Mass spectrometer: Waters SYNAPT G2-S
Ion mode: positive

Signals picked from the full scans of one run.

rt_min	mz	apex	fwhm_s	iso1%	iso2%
10.12	379.246	1.1e3	12	-	-
10.12	442.299	7.7e2	15	-	-
10.12	194.936	6.7e2	10	-	-
10.12	172.094	6.7e2	16	-	-
10.12	294.920	5.8e2	13	-	-
10.12	271.263	5.5e2	8	-	-
10.14	322.271	1.4e3	8	-	-
10.14	429.226	1.1e3	14	-	-
10.14	173.078	8.2e2	51	-	-
10.14	248.863	7.7e2	48	-	-
10.14	190.873	5.8e2	18	-	-
10.14	311.166	5.0e2	6	-	-
10.17	367.227	2.0e3	6	-	-
10.17	383.307	1.7e3	14	-	-
10.17	122.974	1.6e3	129	-	-
10.17	443.239	1.4e3	11	-	-
10.17	417.228	1.2e3	20	-	-
10.17	395.274	1.1e3	11	-	-
10.17	102.948	8.0e2	8	-	-
10.17	204.890	7.3e2	22	-	-
10.17	384.203	7.0e2	22	-	-
10.17	828.712	6.8e2	6	-	-
10.17	339.194	6.7e2	7	-	-
10.17	434.852	6.4e2	11	-	-
10.18	281.244	1.9e3	6	-	-
10.18	327.229	9.0e2	5	-	-
10.18	424.895	7.4e2	12	-	-
10.18	363.250	7.3e2	5	-	-
10.18	233.074	7.0e2	23	-	-
10.18	467.800	6.7e2	7	-	-
10.18	393.260	6.3e2	7	-	-
10.18	291.926	6.0e2	7	-	-
10.20	340.393	2.4e3	4	-	-
10.20	325.175	2.0e3	4	-	-
10.20	401.227	2.0e3	13	-	-
10.20	373.305	1.7e3	4	-	-
10.20	225.183	1.3e3	6	-	-
10.20	303.124	1.3e3	7	-	-
10.20	387.206	1.2e3	5	-	-
10.20	367.282	6.2e2	7	-	-
10.20	525.289	5.9e2	8	-	-
10.22	351.155	2.1e3	10	-	-
10.22	335.302	1.9e3	4	-	-
10.22	527.302	1.9e3	4	-	-
10.22	313.214	1.1e3	12	-	-
10.22	348.862	8.3e2	12	-	-
10.24	445.313	1.8e3	5	-	-
10.24	407.114	1.2e3	6	-	-
10.24	349.145	1.0e3	9	-	-
10.24	435.811	9.7e2	24	-	-
10.24	418.878	6.8e2	18	-	-
10.25	345.137	2.2e3	7	-	-
10.25	492.952	1.5e3	4	-	-
10.25	477.942	1.4e3	4	-	-
10.25	489.339	1.0e3	5	-	-
10.27	637.683	3.6e3	6	-	-
10.27	427.304	2.9e3	3	-	-
10.27	639.378	2.6e3	7	-	-
10.27	652.024	2.6e3	6	115	-
10.27	617.366	2.4e3	7	63	-
10.27	661.390	2.3e3	7	-	-
10.27	595.350	2.1e3	8	-	-
10.27	666.699	2.0e3	6	107	-
10.27	638.017	1.9e3	5	-	-
10.27	516.780	1.9e3	9	-	-
10.27	463.267	1.8e3	10	-	-
10.27	683.403	1.8e3	7	-	-
10.27	307.260	1.7e3	10	-	-
10.27	507.293	1.6e3	11	-	-
10.27	681.709	1.4e3	6	-	-
10.27	494.768	1.3e3	15	73	-
10.27	551.322	1.3e3	9	-	-
10.27	506.022	1.3e3	5	-	-
10.27	538.794	1.2e3	16	-	-
10.27	577.392	1.1e3	4	-	-
10.27	727.429	1.1e3	5	-	-
10.27	533.367	9.4e2	4	-	-
10.29	790.438	3.7e3	6	87	-
10.29	812.450	3.1e3	6	82	-
10.29	834.463	2.0e3	6	80	-
10.29	505.772	1.9e3	6	-	-
10.29	713.442	1.9e3	8	-	-
10.29	621.415	1.3e3	11	-	-
10.29	691.395	1.0e3	5	-	-
10.29	539.041	8.8e2	5	-	-
10.31	985.545	3.2e3	6	-	-
10.31	743.434	2.8e3	5	74	-
10.31	461.579	2.1e3	7	-	-
10.31	1029.573	1.9e3	6	-	-
10.31	787.460	1.8e3	5	-	-
10.31	804.485	1.7e3	5	-	-
10.31	369.180	1.5e3	9	-	-
10.31	549.798	1.1e3	6	-	-
10.31	518.294	1.0e3	6	-	-
10.31	694.380	8.3e2	8	-	-
10.33	663.348	3.7e3	6	39	-
10.33	628.382	3.5e3	6	-	-
10.33	672.408	3.5e3	5	-	-
10.33	716.434	3.5e3	6	-	-
10.33	567.329	3.1e3	6	53	-
10.33	760.460	2.9e3	5	-	-
10.33	707.373	2.8e3	4	-	-
10.33	584.356	2.0e3	6	-	-
10.33	394.202	1.8e3	5	-	-
10.33	397.323	1.6e3	17	-	-
10.33	487.243	1.6e3	4	-	-
10.33	335.166	1.5e3	12	-	-
10.33	523.302	1.4e3	5	-	-
10.33	315.229	1.1e3	13	-	-
10.35	575.295	2.5e3	5	-	-
10.35	531.269	1.8e3	4	-	-
10.36	307.224	2.0e3	20	-	-
10.36	425.225	7.9e2	10	-	-
10.38	413.227	2.4e3	13	-	-
10.38	337.204	2.2e3	15	-	-
10.38	281.246	1.5e3	10	-	-
10.38	693.474	1.2e3	4	-	-
10.38	469.253	8.8e2	9	-	-
10.40	561.395	3.5e3	10	31	-
10.40	605.421	2.9e3	11	36	-
10.40	485.111	2.8e3	4	-	-
10.40	353.176	2.7e3	9	-	-
10.40	239.198	1.9e3	4	-	-
10.40	649.446	1.9e3	12	-	-
10.40	305.244	1.8e3	42	-	-
10.40	343.221	1.8e3	18	-	-
10.40	313.272	9.1e2	4	-	-
10.40	239.161	8.4e2	11	-	-
10.40	495.314	7.3e2	8	-	-
10.42	309.239	2.6e3	8	-	-
10.42	317.140	1.3e3	5	-	-
10.42	248.863	8.6e2	10	-	-
10.42	447.207	8.2e2	10	-	-
10.43	257.141	2.8e3	5	-	-
10.43	287.198	2.1e3	5	-	-
10.43	433.193	1.6e3	26	-	-
10.43	387.250	1.1e3	10	-	-
10.43	281.208	7.9e2	9	-	-
10.46	429.259	3.6e3	8	-	-
10.46	635.433	3.6e3	6	-	-
10.46	440.154	3.1e3	35	34	-
10.46	459.328	3.1e3	6	-	-
10.46	463.170	2.9e3	34	26	28
10.46	371.276	2.7e3	5	-	-
10.46	415.301	2.6e3	6	-	-
10.46	485.297	2.2e3	30	-	-
10.46	337.181	2.2e3	12	-	-
10.46	454.169	2.0e3	27	-	-
10.46	116.971	1.5e3	125	-	-
10.46	679.455	1.5e3	12	-	-
10.46	159.969	1.1e3	117	-	-
10.46	751.514	1.1e3	6	-	-
10.46	409.264	1.0e3	9	-	-
10.46	130.159	8.7e2	10	-	-
10.46	265.252	8.7e2	9	-	-
10.46	365.239	8.2e2	5	-	-
10.46	204.890	8.0e2	15	-	-
10.46	291.229	7.5e2	12	-	-
10.48	419.251	3.7e3	6	-	-
10.48	397.236	3.2e3	6	-	-
10.48	441.263	2.9e3	9	-	-
10.48	707.488	2.4e3	9	38	-
10.48	228.231	2.3e3	6	-	-
10.48	815.509	2.1e3	6	-	-
10.48	431.153	1.6e3	30	-	-
10.48	253.552	1.3e3	32	-	-
10.48	444.160	9.1e2	27	-	-
10.49	573.398	3.1e3	8	36	-
10.49	485.346	2.7e3	5	-	-
10.49	678.479	2.6e3	9	-	-
10.49	617.423	2.5e3	4	-	-
10.49	634.453	2.4e3	12	-	-
10.49	375.226	2.2e3	6	-	-
10.49	339.219	1.8e3	10	-	-
10.49	567.325	1.6e3	4	-	-
10.49	441.318	1.5e3	4	-	-
10.49	611.351	1.5e3	4	-	-
10.49	661.448	1.4e3	4	-	-
10.49	345.238	1.2e3	13	-	-
10.49	321.209	8.0e2	9	-	-
10.51	349.181	3.2e3	40	-	-
10.51	427.181	2.5e3	42	-	-
10.51	445.168	1.5e3	27	-	-
10.51	424.181	1.5e3	32	-	-
10.51	565.332	1.1e3	6	-	-
10.53	677.478	3.7e3	11	-	-
10.53	415.182	3.3e3	30	27	-
10.53	401.166	1.2e3	34	-	-
10.53	438.286	1.2e3	5	-	-
10.53	569.106	1.1e3	38	-	-
10.53	437.300	9.3e2	4	-	-
10.53	579.061	7.7e2	8	-	-
10.55	413.143	3.3e3	40	30	-
10.55	339.157	1.9e3	23	-	-
10.55	449.104	1.8e3	42	-	-
10.55	507.136	1.6e3	37	-	-
10.55	193.130	1.4e3	80	-	-
10.55	765.530	1.2e3	6	-	-
10.55	359.210	1.2e3	5	-	-
10.55	841.664	1.1e3	17	-	-
10.55	333.140	1.0e3	18	-	-
10.55	746.412	1.0e3	16	-	-
10.55	394.261	9.3e2	5	-	-
10.56	414.429	3.3e3	5	-	-
10.56	265.147	3.1e3	5	-	-
10.56	657.361	2.9e3	6	98	-
10.56	439.149	2.8e3	38	-	-
10.56	281.119	2.7e3	5	-	-
10.56	672.035	2.5e3	5	117	-
10.56	686.711	2.5e3	5	93	-
10.56	701.385	2.1e3	6	94	-
10.56	721.503	2.1e3	9	54	-
10.56	253.146	2.0e3	10	-	-
10.56	716.396	1.9e3	5	-	-
10.56	672.430	1.1e3	24	-	-
10.56	650.418	8.8e2	22	-	-
10.56	719.334	7.8e2	10	-	-
10.58	613.335	3.7e3	7	104	-
10.58	598.660	3.6e3	6	110	-
10.58	628.010	3.4e3	6	111	-
10.58	642.685	3.2e3	5	117	-
10.58	433.132	2.7e3	44	-	-
10.58	443.154	1.3e3	38	-	-
10.58	424.144	1.2e3	44	-	-
10.58	585.079	7.9e2	26	-	-
10.61	525.282	3.6e3	6	86	-
10.61	539.958	3.4e3	6	114	-
10.61	798.443	3.3e3	6	84	-
10.61	285.242	2.9e3	6	-	-
10.61	387.203	2.8e3	9	-	-
10.61	510.608	2.6e3	5	-	-
10.61	820.455	2.4e3	5	90	-
10.61	565.369	2.2e3	8	-	-
10.61	374.302	1.9e3	8	-	-
10.61	842.467	1.8e3	5	96	-
10.61	496.265	1.8e3	6	-	-
10.61	501.119	1.5e3	35	-	-
10.61	735.519	1.5e3	8	-	-
10.61	570.311	1.3e3	5	-	-
10.61	517.093	7.8e2	32	-	-
10.62	644.351	3.5e3	4	65	-
10.62	622.338	3.4e3	4	76	-
10.62	521.342	3.3e3	8	-	-
10.62	477.318	3.2e3	8	-	-
10.62	433.291	1.5e3	7	-	-
10.62	609.394	1.4e3	7	-	-
10.62	724.899	9.8e2	17	-	-
10.64	600.325	3.2e3	4	76	-
10.64	556.299	3.1e3	5	65	-
10.64	578.312	2.9e3	5	68	-
10.64	253.214	2.6e3	6	-	-
10.64	679.415	2.5e3	4	-	-
10.64	423.146	1.9e3	47	-	-
10.64	269.120	1.5e3	7	-	-
10.64	716.454	1.1e3	26	-	-
10.66	649.448	2.8e3	4	-	-
10.66	534.286	2.2e3	4	72	-
10.66	511.075	1.9e3	51	-	-
10.66	512.273	1.7e3	4	-	-
10.66	495.102	1.2e3	42	-	-
10.68	869.479	1.8e3	4	-	-
10.68	691.495	1.5e3	8	-	-
10.68	470.627	1.1e3	5	-	-
10.68	870.698	1.0e3	17	-	-
10.68	384.202	8.6e2	42	-	-
10.69	561.296	2.7e3	4	-	-
10.69	425.373	2.3e3	5	-	-
10.69	647.468	2.1e3	9	-	-
10.69	457.289	1.7e3	14	-	-
10.69	373.162	1.5e3	40	-	-
10.69	606.325	1.2e3	4	-	-
10.69	303.230	1.1e3	4	-	-
10.69	694.379	9.9e2	4	-	-
10.69	248.863	8.8e2	41	-	-
10.69	219.174	8.0e2	14	-	-
10.71	603.442	3.3e3	9	36	-
10.71	465.294	7.6e2	9	-	-
10.73	280.263	3.5e3	5	-	-
10.73	267.229	3.2e3	8	-	-
10.73	413.322	2.1e3	10	-	-
10.73	383.186	2.0e3	5	-	-
10.73	815.653	1.6e3	27	-	-
10.73	401.218	1.5e3	11	-	-
10.73	417.191	9.3e2	7	-	-
10.73	568.023	9.2e2	8	-	-
10.73	239.161	8.4e2	36	-	-
10.75	496.337	3.5e3	6	-	-
10.75	327.229	2.0e3	7	-	-
10.75	131.974	1.9e3	157	-	-
10.75	277.213	1.7e3	5	-	-
10.75	373.225	1.6e3	7	-	-
10.75	389.198	1.4e3	6	-	-
10.75	325.271	1.2e3	8	-	-
10.75	299.257	1.2e3	8	-	-
10.75	515.315	1.0e3	9	-	-
10.75	730.471	9.8e2	34	-	-
10.75	421.230	9.3e2	36	-	-
10.75	343.192	8.8e2	7	-	-
10.77	329.221	3.1e3	3	-	-
10.77	158.097	2.9e3	192	-	-
10.77	279.162	2.0e3	6	-	-
10.77	295.135	1.7e3	6	-	-
10.77	923.794	1.4e3	23	-	-
10.77	360.848	8.1e2	17	-	-
10.77	163.039	7.9e2	9	-	-
10.77	604.333	7.4e2	8	-	-
10.77	494.770	6.8e2	13	-	-
10.79	373.271	1.3e3	11	-	-
10.79	467.801	8.8e2	41	-	-
10.79	539.339	8.3e2	14	-	-
10.79	357.147	7.7e2	9	-	-
10.80	887.752	1.1e3	7	-	-
10.82	874.726	1.6e3	28	-	-
10.82	366.146	1.1e3	48	-	-
10.82	844.682	9.5e2	26	-	-
10.82	337.180	7.1e2	10	-	-
10.84	546.486	3.3e3	6	34	-
10.84	471.365	3.1e3	10	30	-
10.84	377.265	2.8e3	4	-	-
10.84	870.715	1.4e3	8	-	-
10.84	406.215	1.3e3	99	-	-
10.84	861.710	1.0e3	16	-	-
10.84	544.336	9.7e2	24	-	-
10.86	285.173	3.2e3	5	-	-
10.86	355.264	2.5e3	35	-	-
10.86	345.171	2.0e3	3	-	-
10.86	315.159	1.7e3	8	-	-
10.86	680.371	7.8e2	4	-	-
10.86	495.314	7.2e2	12	-	-
10.86	520.281	7.0e2	13	-	-
10.87	900.744	1.6e3	33	-	-
10.87	896.709	1.2e3	12	-	-
10.87	130.159	1.0e3	40	-	-
10.87	471.305	7.9e2	7	-	-
10.87	738.972	6.4e2	7	-	-
10.90	256.263	3.5e3	5	-	-
10.90	867.681	1.2e3	8	-	-
10.90	377.321	9.8e2	5	-	-
10.90	866.727	9.5e2	27	-	-
10.90	186.922	8.2e2	14	-	-
10.90	116.985	7.9e2	13	-	-
10.90	812.542	7.4e2	7	-	-
10.92	455.276	2.2e3	22	45	-
10.92	829.666	1.6e3	33	-	-
10.92	417.234	1.4e3	67	-	-
10.92	381.117	1.0e3	43	-	-
10.92	359.240	8.9e2	36	-	-
10.92	951.774	8.0e2	8	-	-
10.93	281.245	2.0e3	11	-	-
10.93	568.022	1.0e3	27	-	-
10.95	427.338	1.7e3	10	-	-
10.95	539.006	1.3e3	61	-	-
10.95	803.653	9.2e2	29	-	-
10.95	485.636	8.7e2	9	-	-
10.95	171.099	7.5e2	10	-	-
10.97	640.586	3.0e3	4	-	-
10.97	650.436	1.3e3	9	-	-
10.97	241.178	6.8e2	9	-	-
10.97	456.316	6.5e2	13	-	-
10.99	193.128	1.4e3	46	-	-
10.99	514.989	9.4e2	14	-	-
10.99	568.357	8.4e2	39	-	-
10.99	604.335	7.0e2	9	-	-
11.00	338.177	1.6e3	8	-	-
11.00	450.242	1.5e3	130	-	-
11.00	774.499	9.4e2	38	99	-
11.00	416.844	9.1e2	19	-	-
11.00	231.033	7.2e2	10	-	-
11.02	313.273	2.9e3	6	-	-
11.02	666.602	1.6e3	5	-	-
11.02	553.347	1.5e3	47	-	-
11.02	941.797	1.1e3	13	-	-
11.02	283.263	9.7e2	23	-	-
11.02	170.097	8.2e2	56	-	-
11.02	914.770	7.9e2	21	-	-
11.05	273.146	2.5e3	4	-	-
11.05	912.747	1.0e3	39	-	-
11.05	486.866	9.9e2	33	-	-
11.05	505.270	8.2e2	26	-	-
11.06	232.927	1.9e3	124	-	-
11.06	664.435	1.1e3	51	-	-
11.06	436.354	8.5e2	16	-	-
11.06	465.295	7.2e2	14	-	-
11.08	363.250	2.4e3	4	-	-
11.08	173.078	9.6e2	59	-	-
11.08	692.616	9.5e2	4	-	-
11.08	472.757	7.3e2	6	-	-
11.10	281.178	3.6e3	10	-	-
11.10	297.151	3.3e3	10	-	-
11.10	501.374	2.4e3	5	-	-
11.10	428.229	1.7e3	99	-	-
11.10	545.403	1.3e3	4	-	-
11.10	910.733	1.3e3	41	-	-
11.10	922.734	1.1e3	42	-	-
11.10	186.118	9.6e2	37	-	-
11.10	257.247	9.4e2	7	-	-
11.10	179.063	8.0e2	21	-	-
11.10	642.423	7.8e2	21	-	-
11.12	369.279	3.5e3	80	-	-
11.12	335.166	1.7e3	5	-	-
